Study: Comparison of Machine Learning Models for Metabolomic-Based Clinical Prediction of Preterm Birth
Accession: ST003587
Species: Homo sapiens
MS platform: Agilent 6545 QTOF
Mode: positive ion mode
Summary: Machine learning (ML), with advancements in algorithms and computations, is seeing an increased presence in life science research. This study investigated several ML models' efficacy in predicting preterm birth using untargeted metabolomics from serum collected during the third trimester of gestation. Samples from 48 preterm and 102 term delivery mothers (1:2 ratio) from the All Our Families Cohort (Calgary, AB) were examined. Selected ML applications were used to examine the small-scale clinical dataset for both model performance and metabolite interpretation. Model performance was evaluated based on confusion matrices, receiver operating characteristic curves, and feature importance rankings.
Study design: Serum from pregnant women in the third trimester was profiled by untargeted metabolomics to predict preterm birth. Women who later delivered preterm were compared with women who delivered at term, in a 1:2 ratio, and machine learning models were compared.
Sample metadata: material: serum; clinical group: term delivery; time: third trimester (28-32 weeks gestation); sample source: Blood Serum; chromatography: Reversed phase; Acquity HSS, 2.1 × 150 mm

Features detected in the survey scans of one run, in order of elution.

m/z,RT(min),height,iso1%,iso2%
574.292,1.25,1.2e3,-,-
243.137,1.25,1.2e3,-,-
227.138,1.25,1.2e3,-,-
211.068,1.25,1.2e3,-,-
170.079,1.25,1.2e3,-,-
248.112,1.25,1.1e3,-,-
176.127,1.25,1.1e3,-,-
226.107,1.25,1.1e3,-,-
155.081,1.25,1.0e3,-,-
127.049,1.25,1.0e3,-,-
160.097,1.25,9.9e2,-,-
110.070,1.25,9.9e2,-,-
172.132,1.25,9.6e2,-,-
323.193,1.25,9.5e2,-,-
162.076,1.25,9.4e2,-,-
307.184,1.25,9.2e2,-,-
234.132,1.25,9.2e2,-,-
171.112,1.25,9.2e2,-,-
285.179,1.25,8.9e2,-,-
381.135,1.25,8.6e2,-,-
126.065,1.25,8.5e2,-,-
230.108,1.25,8.4e2,-,-
104.070,1.25,8.1e2,-,-
277.088,1.25,8.1e2,-,-
326.122,1.25,8.0e2,-,-
269.085,1.25,7.9e2,-,-
246.135,1.25,7.9e2,-,-
282.094,1.25,7.8e2,-,-
190.143,1.25,7.8e2,-,-
405.025,1.25,7.7e2,-,-
245.149,1.25,7.6e2,-,-
181.101,1.25,7.6e2,-,-
200.089,1.25,5.7e3,-,-
316.135,1.25,3.3e3,19,-
242.100,1.25,2.6e3,-,-
244.127,1.25,2.5e3,-,-
196.096,1.25,2.3e3,-,-
305.119,1.25,2.2e3,-,-
194.619,1.25,2.1e3,28,-
318.078,1.25,2.1e3,-,-
198.112,1.25,1.7e3,-,-
230.138,1.25,1.6e3,-,-
224.128,1.25,1.5e3,-,-
297.179,1.25,1.5e3,-,-
289.149,1.25,1.5e3,-,-
295.065,1.25,1.4e3,-,-
226.068,1.25,1.2e3,-,-
263.109,1.25,1.2e3,-,-
247.129,1.25,1.2e3,-,-
200.126,1.25,1.2e3,-,-
164.106,1.25,1.2e3,-,-
226.044,1.25,1.0e3,-,-
152.106,1.25,1.0e3,-,-
111.053,1.25,9.4e2,-,-
160.030,1.25,9.2e2,-,-
141.066,1.25,9.0e2,-,-
212.127,1.25,8.8e2,-,-
286.091,1.25,8.8e2,-,-
157.097,1.25,8.7e2,-,-
275.072,1.25,8.3e2,-,-
102.091,1.25,8.3e2,-,-
240.122,1.25,8.0e2,-,-
261.093,1.26,4.4e3,15,-
244.080,1.26,1.7e3,-,-
205.028,1.26,1.6e3,-,-
365.140,1.26,1.4e3,-,-
258.131,1.26,1.3e3,-,-
210.073,1.26,9.7e2,-,-
256.078,1.26,8.9e2,-,-
260.043,1.26,8.0e2,-,-
122.096,1.26,7.4e2,-,-
213.036,1.26,5.3e3,10,-
167.079,1.26,2.0e3,-,-
327.190,1.26,1.8e3,30,-
273.093,1.26,1.6e3,-,-
209.089,1.26,1.5e3,-,-
124.507,1.26,1.2e3,-,-
172.040,1.26,1.1e3,-,-
297.012,1.26,9.6e2,-,-
201.073,1.27,2.6e3,-,-
233.099,1.27,2.0e3,-,-
233.981,1.27,1.8e3,-,-
143.032,1.27,1.7e3,-,-
203.087,1.27,8.1e2,-,-
264.118,1.27,7.9e2,-,-
320.157,1.27,4.3e3,17,-
150.018,1.27,2.0e3,-,-
174.013,1.27,1.0e3,-,-
195.073,1.27,1.0e3,-,-
130.525,1.27,8.8e2,-,-
245.099,1.28,4.1e3,-,-
228.083,1.28,2.7e3,-,-
168.063,1.28,2.5e3,-,-
275.109,1.28,2.0e3,-,-
258.094,1.28,9.6e2,-,-
207.043,1.28,9.2e2,-,-
162.016,1.28,9.0e2,-,-
123.091,1.28,7.4e2,-,-
174.991,1.29,5.1e3,6,-
172.058,1.29,3.5e3,-,-
186.074,1.29,2.4e3,-,-
240.998,1.29,2.1e3,-,-
170.012,1.29,3.2e3,-,-
161.030,1.29,8.9e2,-,-
247.015,1.29,8.8e2,-,-
221.032,1.30,4.6e3,-,-
110.975,1.30,2.0e3,-,-
333.045,1.30,1.1e3,-,-
176.029,1.30,2.6e3,13,-
219.016,1.30,2.0e3,-,-
185.984,1.30,1.0e3,-,-
225.058,1.31,1.4e3,-,-
128.986,1.31,1.9e3,-,-
188.000,1.32,1.2e3,-,-
112.530,1.32,8.4e2,-,-
131.929,1.32,7.7e2,-,-
215.088,1.32,3.6e3,-,-
103.022,1.32,8.8e2,-,-
244.993,1.33,2.7e3,-,-
234.999,1.33,1.7e3,-,-
259.079,1.33,1.1e3,-,-
117.054,1.33,7.7e2,-,-
94.504,1.33,7.6e2,-,-
193.973,1.33,2.4e3,-,-
253.054,1.34,8.3e2,-,-
86.517,1.35,1.4e3,-,-
357.007,1.35,9.1e2,-,-
337.040,1.35,7.6e2,-,-
212.089,1.36,2.3e3,-,-
250.104,1.38,3.0e3,14,-
176.065,1.38,1.9e3,-,-
216.054,1.42,9.2e2,-,-
249.028,1.43,9.9e2,-,-
269.053,1.43,1.0e3,-,-
162.997,1.45,1.2e3,-,-
176.051,1.47,9.8e2,-,-
191.971,1.48,8.7e2,-,-
149.018,1.49,4.4e3,-,-
163.047,1.50,2.0e3,-,-
189.007,1.50,1.1e3,-,-
235.048,1.50,8.8e2,-,-
87.063,1.52,9.3e2,-,-
148.096,1.52,1.2e3,-,-
66.004,1.53,1.6e3,-,-
203.088,1.53,9.6e2,-,-
86.060,1.53,3.5e3,-,-
170.078,1.53,1.6e3,-,-
152.031,1.53,7.6e2,-,-
183.085,1.54,8.4e2,-,-
109.076,1.54,1.9e3,-,-
170.012,1.54,9.7e2,-,-
128.070,1.55,3.9e3,-,-
182.985,1.57,2.0e3,-,-
87.924,1.58,8.0e2,-,-
97.969,1.58,1.6e3,-,-
122.964,1.59,2.1e3,-,-
193.997,1.59,1.2e3,-,-
181.026,1.61,1.2e3,-,-
241.068,1.62,1.9e3,-,-
150.052,1.62,1.7e3,-,-
88.932,1.62,1.6e3,-,-
204.123,1.63,1.3e3,-,-
226.143,1.64,8.3e2,-,-
189.073,1.64,4.3e3,-,-
187.057,1.64,3.6e3,-,-
261.093,1.64,1.8e3,-,-
185.078,1.66,2.2e3,-,-
237.034,1.66,1.8e3,-,-
162.036,1.66,1.5e3,-,-
146.117,1.67,7.7e2,-,-
88.076,1.67,1.9e3,-,-
203.052,1.67,1.7e3,-,-
175.059,1.68,4.8e3,-,-
171.062,1.68,2.8e3,-,-
116.012,1.68,2.0e3,-,-
98.025,1.68,9.0e2,-,-
212.089,1.68,1.5e3,-,-
203.139,1.69,5.6e3,13,-
233.099,1.69,9.2e2,-,-
136.526,1.69,7.6e2,-,-
165.063,1.69,1.2e3,-,-
184.058,1.70,3.6e3,-,-
179.079,1.71,7.9e2,-,-
107.541,1.74,9.9e2,-,-
133.051,1.74,1.3e3,-,-
219.053,1.75,1.2e3,-,-
303.035,1.75,1.2e3,-,-
89.059,1.75,1.8e3,-,-
141.049,1.75,8.9e2,-,-
87.028,1.75,8.6e2,-,-
284.111,1.76,9.8e2,-,-
252.038,1.76,8.9e2,-,-
269.030,1.77,3.4e3,-,-
247.048,1.77,2.8e3,11,-
299.106,1.77,2.4e3,16,-
361.077,1.77,2.0e3,13,-
189.051,1.77,1.9e3,-,-
155.068,1.77,1.7e3,-,-
69.033,1.77,1.4e3,-,-
181.989,1.77,1.3e3,-,-
